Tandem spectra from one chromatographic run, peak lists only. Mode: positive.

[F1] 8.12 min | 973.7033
# dominant (> 50 %)
487.2823
# minor (5–20 %)
346.3072 469.3261
# trace (≤ 5 %)
912.6178

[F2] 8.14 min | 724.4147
# dominant (> 50 %)
707.5637
# major (20–50 %)
637.4475 705.6962 706.5060
# minor (5–20 %)
204.2234 298.2664 362.3378 402.4847 428.2358 502.2717 534.6057 549.4286 557.5524 579.4772 592.6974 596.2494 599.4623 626.5208 636.7280 664.9117 666.8351 680.7979 690.5794 703.4442 715.7060
# trace (≤ 5 %)
199.2229 265.2601 266.2762 291.3317 335.1210 411.3958 480.5143 546.5873 566.4449 625.7033 665.6556

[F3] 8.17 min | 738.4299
# dominant (> 50 %)
720.4350 721.6453
# major (20–50 %)
307.3146 467.4207 564.3243 662.5357 678.4954 680.6095 704.3783
# minor (5–20 %)
223.2042 227.2434 339.3187 360.3479 371.3523 375.3255 455.4623 480.2516 483.7189 506.5755 520.5272 523.4327 575.4247 597.5257 608.5195 636.3952 644.3665 647.1861 650.0334 660.9991 679.8636 682.2419 683.1562 693.6976 702.4700 703.4911 710.6570

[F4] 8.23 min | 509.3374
# dominant (> 50 %)
448.2798 466.2744
# minor (5–20 %)
491.3251
# trace (≤ 5 %)
447.3167 465.3253

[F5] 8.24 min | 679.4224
# dominant (> 50 %)
661.4075 662.5457
# major (20–50 %)
401.2492
# minor (5–20 %)
291.2897 301.2239 618.3923
# trace (≤ 5 %)
378.4092 597.4226 621.4873 636.4886

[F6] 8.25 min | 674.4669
# dominant (> 50 %)
545.1395 600.7654 601.4020
# major (20–50 %)
599.7699 639.5016 656.8219 657.6028
# minor (5–20 %)
489.4689 527.2335 531.4736 543.9481 546.2833 583.3787 589.2792 592.2856 598.1317 602.0554 614.6656 615.5030 616.2666 638.7940 655.7747
# trace (≤ 5 %)
279.2085 282.1881 283.2130 310.9829 331.2648 431.4827 502.4615 524.4512 527.9221 547.5345 612.6965 613.4782 631.0950 644.4408

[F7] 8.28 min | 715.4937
# dominant (> 50 %)
459.1926 470.0269 633.1349
# major (20–50 %)
355.3621 437.2816 461.3177 483.0157 498.0125 523.2123 552.4785 612.4448 630.9458 640.3230 654.0897 655.4813 657.2586 671.0762 697.4059
# minor (5–20 %)
251.1486 269.1600 301.2765 362.2490 382.0729 382.7955 388.9114 401.3153 432.3650 463.2015 527.3029 595.2139 641.5062 647.7486 658.0682 659.5192 669.9297 685.4272

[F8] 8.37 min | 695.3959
# dominant (> 50 %)
613.3053 635.3167 636.9152 639.2114
# major (20–50 %)
184.0872 205.2124 373.2363 416.8974 538.0273 583.3344 605.5907 609.0827 610.2222 651.6131 677.3970 678.3495
# minor (5–20 %)
151.0388 171.0220 179.0754 256.1741 308.2917 338.2845 391.2509 419.2642 447.4647 467.3700 476.1076 513.1828 521.3080 531.4250 551.4542 577.2038 597.4388 607.3893 619.3627 675.1021

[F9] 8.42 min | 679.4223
# dominant (> 50 %)
662.4596
# minor (5–20 %)
661.1043
# trace (≤ 5 %)
177.0997 319.1994 336.3666 536.3988 597.1262 618.5135 619.2667 621.0995 667.5444

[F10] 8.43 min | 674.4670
# dominant (> 50 %)
311.2950 367.0748 531.3284 532.3879 589.3914 612.9581 615.4424 631.4064 656.4435 657.4584 674.4615
# major (20–50 %)
183.9507 545.2080 558.4197 591.7988 601.6852 614.2974 616.2750 617.1413 620.2678 630.4629 639.4604
# minor (5–20 %)
229.1528 320.2462 334.3249 418.6618 449.1662 452.2869 504.3683 534.8604 576.4689 593.3448 600.4469 613.6804 618.4444 624.3891

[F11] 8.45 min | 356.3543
# dominant (> 50 %)
338.3485
# major (20–50 %)
339.4076
# minor (5–20 %)
102.1206 106.0896 114.0513 245.1450 249.2602 256.1228 264.3000 269.2141 282.3164 288.2548 296.9397 298.7174 311.2743 321.3513
# trace (≤ 5 %)
89.1013 130.9333 189.2285 191.0913 226.2603 270.2354 272.0368 303.3638 310.3069

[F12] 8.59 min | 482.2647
# dominant (> 50 %)
421.2116 482.2641
# major (20–50 %)
104.1076 167.9808
# trace (≤ 5 %)
184.0744 254.2361 439.2229

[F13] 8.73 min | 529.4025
# dominant (> 50 %)
104.1076 184.0745
# major (20–50 %)
529.4059
# minor (5–20 %)
511.3898
# trace (≤ 5 %)
128.9541 258.1122 346.3349

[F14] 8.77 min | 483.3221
# dominant (> 50 %)
171.0483 227.1143 465.2850 466.3618
# major (20–50 %)
283.3328 395.1797 401.3147 425.2473 447.3913
# minor (5–20 %)
109.0140 128.9140 193.1727 207.0645 220.8724 256.2528 259.1581 272.0640 284.1635 298.0049 301.0762 325.1988 329.3387 351.2271 371.0418 381.0834 394.2180 409.1737 420.4424 421.0957 423.2632 426.9609 437.6954 452.3369 453.2702 454.7003 475.0595

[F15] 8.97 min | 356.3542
# dominant (> 50 %)
356.3567
# major (20–50 %)
296.2195 339.3444
# minor (5–20 %)
221.1128 251.3040 252.0977 268.1562 269.3018 313.3107 337.2686
# trace (≤ 5 %)
92.0075 104.0197 118.0275 248.1639 249.1901 329.3675

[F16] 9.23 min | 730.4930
# dominant (> 50 %)
713.4515
# major (20–50 %)
545.1350 583.3171 600.7439 601.4193
# minor (5–20 %)
379.2666 489.2366 527.3431 599.6329 639.5648 656.4456 657.2297
# trace (≤ 5 %)
299.2940 309.1282 353.0970 521.5644 543.7174 546.6495 625.5344 648.3479 662.5419 672.4368 695.5623 699.4623 711.7178 714.1817

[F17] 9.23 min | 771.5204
# dominant (> 50 %)
529.2575 530.2762 688.9860 710.6787 713.7184 752.7970
# major (20–50 %)
184.1319 329.3643 363.0435 686.3782 753.5936
# minor (5–20 %)
359.1606 370.2107 411.1294 420.3354 466.1946 473.3793 497.2411 511.2904 519.4594 527.4436 583.5077 605.5121 620.2637 641.3311 642.4327 673.8446 687.1688 689.6702 695.7271 711.4403 715.6855 721.9592 734.2760 739.6219 754.6293

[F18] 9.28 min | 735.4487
# dominant (> 50 %)
457.2250 661.4292
# major (20–50 %)
301.2166 413.4564 458.2665 639.4894
# minor (5–20 %)
184.0715 248.1358 385.2144 427.2217 435.3140 479.4315 488.2882 530.6082 557.9764 567.2083 617.3691 647.6982 652.2951 653.3772 662.3905 663.3447 666.9945 675.1509 677.2728 693.4539 717.4179 722.7520
# trace (≤ 5 %)
265.1240 473.2869 481.1095 640.1744 650.4220 689.3573 716.3710

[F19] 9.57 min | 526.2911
# dominant (> 50 %)
465.2380 526.2913
# major (20–50 %)
167.9808
# trace (≤ 5 %)
185.9907 483.2521

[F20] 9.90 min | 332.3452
# dominant (> 50 %)
106.0859 187.0762 209.2019 250.1576 255.0937
# major (20–50 %)
89.1156 246.9472 265.1920

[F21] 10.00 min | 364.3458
# dominant (> 50 %)
272.3192 290.3335 346.3965
# major (20–50 %)
254.3111
# minor (5–20 %)
345.4229
# trace (≤ 5 %)
270.3365 272.9263

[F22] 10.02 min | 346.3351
# dominant (> 50 %)
272.2864
# major (20–50 %)
254.2833 271.2608
# minor (5–20 %)
97.0787 99.0632 121.0551 135.0666 136.0665 253.2617 290.2739 328.3111
# trace (≤ 5 %)
83.0939 95.1269 96.0663 100.1360 107.0500 109.0779 110.1422 111.1492 112.0998 114.1135 122.1193 123.1518 126.0537 129.1355 149.1792 150.1409 156.1904 158.1563 163.1615 164.0689 171.2083 252.3006 270.2804 298.3330 327.3180

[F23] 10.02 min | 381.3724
# dominant (> 50 %)
104.8579 106.0081 156.8432 275.0592 299.6927 324.1007

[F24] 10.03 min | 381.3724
# dominant (> 50 %)
364.3606
# major (20–50 %)
346.3241 363.3705
# minor (5–20 %)
309.3867 321.2069 345.3531
# trace (≤ 5 %)
227.0854 255.2494 265.3119 295.2690 307.2621 317.3266 322.1759 323.0587 346.9368

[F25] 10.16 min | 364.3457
# dominant (> 50 %)
272.3175 290.3112
# major (20–50 %)
271.3212
# minor (5–20 %)
254.3042 289.2665 345.4233
# trace (≤ 5 %)
103.1278

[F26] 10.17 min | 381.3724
# dominant (> 50 %)
172.0496 226.2460 228.1037 240.7998 271.2030 356.2253

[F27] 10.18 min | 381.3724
# dominant (> 50 %)
363.2996 364.3809
# major (20–50 %)
321.1868
# minor (5–20 %)
179.0956 223.1979 255.2679 263.0799 281.3033 300.3135 307.3655 323.2838 362.4034
# trace (≤ 5 %)
112.1204 128.9884 149.1942 193.1943 221.2682 269.3215 296.7146 299.2603 306.2692 319.3923 325.3344

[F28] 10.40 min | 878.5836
# dominant (> 50 %)
527.3389 693.3258 731.4465 748.8237 749.4805
# major (20–50 %)
637.2830 675.3311 843.6832
# minor (5–20 %)
471.2388 577.5679 579.6014 583.3708 605.5232 692.2098 746.9734 787.5667 793.2492 804.7603 805.5066 848.2023 860.9807 861.8314
# trace (≤ 5 %)
581.3639 635.6344 690.8008 694.6179 695.5027 750.4845 791.6248 803.0861 806.3000 818.2209 819.0963 842.5443 847.0994 857.6993

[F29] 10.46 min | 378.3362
# dominant (> 50 %)
318.2272 360.4038 361.3461
# major (20–50 %)
129.0001 156.1560 165.1897 290.2650 296.9908 320.3223 354.7568 362.0500
# minor (5–20 %)
196.2241 197.1564 248.1320 296.1597 305.2951 319.0145 321.2650 359.4030
# trace (≤ 5 %)
293.3139

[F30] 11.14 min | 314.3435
# dominant (> 50 %)
314.3429
# minor (5–20 %)
296.2966

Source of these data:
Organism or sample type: Homo sapiens
Instrument: LTQ Orbitrap Velos
Preparation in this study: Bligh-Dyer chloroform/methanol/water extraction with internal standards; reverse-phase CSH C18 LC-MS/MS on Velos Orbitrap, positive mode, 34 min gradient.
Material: cells
Treatment: viral protein NSP5 plasmid
Strain: HEK293T
Time: 48 h
Title: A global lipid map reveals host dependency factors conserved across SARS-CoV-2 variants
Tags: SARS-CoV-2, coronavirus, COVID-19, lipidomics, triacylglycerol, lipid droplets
